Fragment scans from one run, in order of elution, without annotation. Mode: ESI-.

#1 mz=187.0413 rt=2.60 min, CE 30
|Peak m/z|Height|
|---:|---:|
|71.0138|27|
|115.0200|489|
|187.0412|1000|

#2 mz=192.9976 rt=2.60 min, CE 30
|Peak m/z|Height|
|---:|---:|
|76.9701|147|
|80.9169|251|
|132.9903|132|
|192.9965|1000|

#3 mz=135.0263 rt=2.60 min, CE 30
|Peak m/z|Height|
|---:|---:|
|114.9140|66|
|115.0199|1000|
|127.0970|64|

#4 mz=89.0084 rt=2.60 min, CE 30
|Peak m/z|Height|
|---:|---:|
|71.0139|1000|
|87.0088|659|

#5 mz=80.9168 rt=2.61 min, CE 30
|Peak m/z|Height|
|---:|---:|
|80.9169|1000|

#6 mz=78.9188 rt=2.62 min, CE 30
|Peak m/z|Height|
|---:|---:|
|53.4793|13|
|78.9189|1000|

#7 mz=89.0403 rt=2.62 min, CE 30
|Peak m/z|Height|
|---:|---:|
|71.0138|1000|
|87.0085|577|

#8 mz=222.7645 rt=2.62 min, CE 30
|Peak m/z|Height|
|---:|---:|
|78.9190|58|
|92.9364|28|
|92.9954|41|
|116.9953|56|
|127.8457|29|
|149.9940|35|
|150.9865|135|
|154.9923|43|
|158.9868|41|
|182.9876|135|
|202.9933|128|
|222.7647|1000|

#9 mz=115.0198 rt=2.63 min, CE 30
|Peak m/z|Height|
|---:|---:|
|97.8038|30|
|115.0201|1000|

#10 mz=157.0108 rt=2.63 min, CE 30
|Peak m/z|Height|
|---:|---:|
|89.0245|1000|
|92.9953|35|
|99.9258|109|
|100.9254|186|

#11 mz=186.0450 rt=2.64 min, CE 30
|Peak m/z|Height|
|---:|---:|
|71.0139|45|
|114.0237|508|
|115.0201|311|
|186.0451|1000|

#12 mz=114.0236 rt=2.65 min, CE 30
|Peak m/z|Height|
|---:|---:|
|52.0959|111|
|68.9955|121|
|72.7738|104|
|106.8608|121|
|114.0236|1000|

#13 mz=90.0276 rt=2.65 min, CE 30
|Peak m/z|Height|
|---:|---:|
|63.8510|10|
|70.1627|10|
|72.0172|50|
|79.6087|11|
|88.0123|31|
|90.0277|1000|

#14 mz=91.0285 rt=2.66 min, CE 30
|Peak m/z|Height|
|---:|---:|
|53.9337|47|
|80.0237|59|
|91.0285|1000|

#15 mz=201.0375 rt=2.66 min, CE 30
|Peak m/z|Height|
|---:|---:|
|89.0244|1000|

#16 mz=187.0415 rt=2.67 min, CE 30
|Peak m/z|Height|
|---:|---:|
|71.0138|31|
|115.0200|463|
|187.0414|1000|

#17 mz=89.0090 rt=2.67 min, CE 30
|Peak m/z|Height|
|---:|---:|
|71.0138|1000|
|74.8871|125|
|87.0086|659|

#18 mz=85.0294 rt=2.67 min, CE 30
|Peak m/z|Height|
|---:|---:|
|78.2814|256|
|85.0293|1000|

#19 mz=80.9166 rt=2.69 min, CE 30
|Peak m/z|Height|
|---:|---:|
|59.6232|10|
|80.9169|1000|

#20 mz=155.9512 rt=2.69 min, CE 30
|Peak m/z|Height|
|---:|---:|
|51.3428|36|
|56.5541|30|
|89.0246|111|
|99.9259|1000|
|115.9202|100|

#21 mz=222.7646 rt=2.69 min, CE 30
|Peak m/z|Height|
|---:|---:|
|78.9188|66|
|80.9165|36|
|92.9954|36|
|93.9601|32|
|116.9947|88|
|150.9864|123|
|154.9924|34|
|182.9867|124|
|202.9932|101|
|214.0433|41|
|222.7644|1000|

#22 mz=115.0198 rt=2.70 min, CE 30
|Peak m/z|Height|
|---:|---:|
|55.1881|46|
|61.6183|62|
|70.4498|53|
|77.8668|52|
|99.4850|60|
|110.8271|44|
|115.0201|1000|

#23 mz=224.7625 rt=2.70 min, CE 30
|Peak m/z|Height|
|---:|---:|
|80.9169|74|
|132.1167|37|
|140.9974|43|
|176.9961|45|
|190.9968|44|
|204.9894|229|
|224.7629|1000|

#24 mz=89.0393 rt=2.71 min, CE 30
|Peak m/z|Height|
|---:|---:|
|71.0138|1000|
|87.0088|601|

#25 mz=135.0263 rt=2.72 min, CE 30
|Peak m/z|Height|
|---:|---:|
|69.9850|110|
|96.9189|95|
|110.8920|125|
|115.0201|1000|

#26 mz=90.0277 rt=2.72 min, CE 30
|Peak m/z|Height|
|---:|---:|
|55.1169|13|
|56.6244|15|
|72.0171|50|
|90.0275|1000|

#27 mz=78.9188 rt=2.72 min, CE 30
|Peak m/z|Height|
|---:|---:|
|55.7139|11|
|60.2104|11|
|78.9188|1000|

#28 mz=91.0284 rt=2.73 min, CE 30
|Peak m/z|Height|
|---:|---:|
|73.1008|84|
|79.8816|82|
|82.0771|81|
|91.0287|1000|

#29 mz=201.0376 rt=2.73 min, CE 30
|Peak m/z|Height|
|---:|---:|
|89.0244|1000|

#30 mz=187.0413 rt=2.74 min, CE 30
|Peak m/z|Height|
|---:|---:|
|71.0138|31|
|115.0201|491|
|187.0415|1000|

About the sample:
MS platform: Thermo Q Exactive HF hybrid Orbitrap
This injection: run type: pooled QC; material: HEK cells; chromatography: HILIC; XBridge BEH Amide (100 x 2.1mm,2.5um)
Study: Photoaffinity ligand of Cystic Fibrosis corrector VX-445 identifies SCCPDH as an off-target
